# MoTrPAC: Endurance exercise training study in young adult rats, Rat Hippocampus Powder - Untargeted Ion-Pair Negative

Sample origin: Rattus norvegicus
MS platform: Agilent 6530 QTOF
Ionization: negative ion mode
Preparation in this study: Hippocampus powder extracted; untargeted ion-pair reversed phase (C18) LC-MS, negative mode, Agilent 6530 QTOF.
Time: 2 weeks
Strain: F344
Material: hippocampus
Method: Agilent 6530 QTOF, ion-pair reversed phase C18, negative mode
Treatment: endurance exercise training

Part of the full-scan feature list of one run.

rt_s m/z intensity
647 1149.179 8.9e2
648 1050.130 1.7e3
648 729.061 1.3e3
648 1072.108 1.2e3
648 551.198 8.9e2
648 427.022 8.8e2
649 707.077 3.8e3
649 302.052 3.6e3
649 1028.147 3.0e3
649 775.177 1.3e3
649 896.327 9.4e2
649 701.063 8.7e2
650 755.075 2.6e3
650 432.126 2.0e3
650 342.045 1.6e3
650 1170.108 1.5e3
650 419.989 1.2e3
650 879.972 8.7e2
651 1087.135 1.5e3
651 827.055 1.4e3
651 914.985 1.3e3
651 1060.271 9.8e2
652 893.003 2.6e3
652 776.110 1.3e3
652 628.914 9.3e2
653 766.067 2.4e3
653 728.153 1.6e3
653 1065.896 1.6e3
653 1100.911 1.6e3
653 603.957 1.5e3
653 739.202 1.5e3
653 1068.906 1.1e3
653 621.924 1.1e3
653 561.909 1.1e3
654 1078.927 3.6e3
654 1050.942 1.8e3
654 587.979 1.6e3
654 1094.896 9.0e2
655 549.952 1.8e3
655 558.901 1.6e3
655 1122.895 1.4e3
655 1072.920 1.3e3
655 955.001 8.8e2
656 612.949 2.6e3
656 719.907 1.5e3
656 1181.021 9.6e2
656 793.930 9.3e2
656 824.175 8.5e2
657 768.183 1.2e3
657 804.886 8.8e2
658 674.028 1.6e3
658 634.930 1.4e3
663 662.216 9.0e2
664 663.049 1.1e3
664 462.191 9.6e2
671 130.993 1.1e3
672 194.989 2.2e3
672 115.921 1.3e3
672 459.193 1.0e3
673 84.991 2.0e3
673 327.196 1.9e3
673 1168.050 1.1e3
673 241.010 9.8e2
674 178.977 2.2e3
674 100.934 1.1e3
674 377.191 1.1e3
674 945.132 9.5e2
675 112.986 1.8e3
675 1129.087 9.4e2
675 741.810 8.7e2
676 443.181 9.4e2
677 1146.068 2.6e3
677 1062.017 2.1e3
677 838.128 1.7e3
677 1082.168 1.3e3
677 966.004 1.3e3
677 1149.074 1.1e3
677 1093.661 1.0e3
678 996.009 2.1e3
681 999.320 1.7e3
681 892.074 1.1e3
681 1182.635 1.1e3
681 940.621 1.0e3
681 1191.255 9.7e2
681 886.063 9.5e2
682 1106.275 1.1e3
682 116.927 8.6e2
683 930.029 1.2e3
683 908.047 1.1e3
683 1084.297 9.4e2
683 1015.004 8.6e2
684 161.914 1.1e3
684 917.030 8.7e2
687 1022.035 1.4e3
687 915.077 1.4e3
688 226.995 1.5e3
688 1107.013 8.8e2
689 852.087 1.6e3
689 937.061 1.2e3
690 231.944 1.4e3
691 910.149 1.4e3
691 913.913 8.7e2
692 366.265 2.2e3
692 399.324 1.8e3
692 367.268 1.0e3
693 339.301 1.5e3
694 372.214 2.8e3
694 402.297 2.2e3
695 612.250 1.1e3
695 712.126 8.8e2
699 477.184 1.9e3
700 168.990 1.7e3
711 485.337 1.1e3
712 357.313 1.6e3
713 259.001 1.2e3
716 180.990 1.3e3
716 307.983 9.7e2
717 339.302 3.7e3
718 244.986 2.2e3
718 741.808 1.7e3
718 571.854 1.6e3
718 826.786 1.5e3
718 509.191 1.4e3
718 343.261 1.4e3
719 996.741 2.1e3
721 486.877 1.3e3
722 911.765 1.7e3
723 808.598 1.0e3
724 656.832 1.7e3
724 401.899 1.6e3
726 1081.719 1.5e3
726 357.312 1.2e3
727 1163.323 1.6e3
728 1141.342 2.6e3
728 836.151 1.3e3
729 432.272 2.0e3
729 316.921 1.9e3
729 1166.697 1.2e3
732 132.924 2.0e3
732 551.033 1.2e3
732 554.005 1.2e3
732 472.004 1.1e3
732 141.016 9.7e2
732 513.994 9.6e2
732 730.620 8.9e2
733 587.005 1.7e3
733 387.025 1.4e3
733 115.921 1.2e3
734 143.991 1.2e3
734 389.240 1.1e3
735 59.015 2.6e3
735 627.019 1.7e3
735 547.991 1.6e3
735 119.036 1.5e3
735 505.004 1.4e3
735 709.019 9.5e2
736 629.992 1.3e3
736 381.009 1.3e3
736 583.960 1.2e3
736 674.956 8.7e2
736 383.984 8.6e2
737 463.013 2.6e3
737 507.975 1.4e3
737 580.992 1.3e3
737 538.997 1.1e3
737 589.982 1.0e3
737 747.966 8.8e2
738 545.016 1.8e3
738 276.992 1.4e3
738 430.329 1.3e3
738 662.990 1.2e3
738 671.979 9.4e2
738 374.993 9.4e2
738 703.005 8.8e2
739 504.999 1.3e3
739 621.001 1.2e3
739 262.976 1.1e3
739 427.353 1.0e3
739 589.977 9.2e2
739 395.881 8.7e2
740 217.003 1.3e3
741 465.987 1.6e3
741 887.906 1.2e3
741 669.006 1.0e3
741 422.997 1.0e3
741 498.985 8.7e2
743 592.952 1.3e3
745 225.927 2.2e3
745 511.018 1.0e3
747 1094.081 9.1e2
748 924.127 9.2e2
749 414.261 2.0e3
750 545.023 1.2e3
750 551.031 1.0e3
750 1009.100 9.2e2
750 924.120 8.9e2
751 669.013 1.0e3
753 294.984 1.5e3
754 132.924 1.6e3
754 100.935 1.1e3
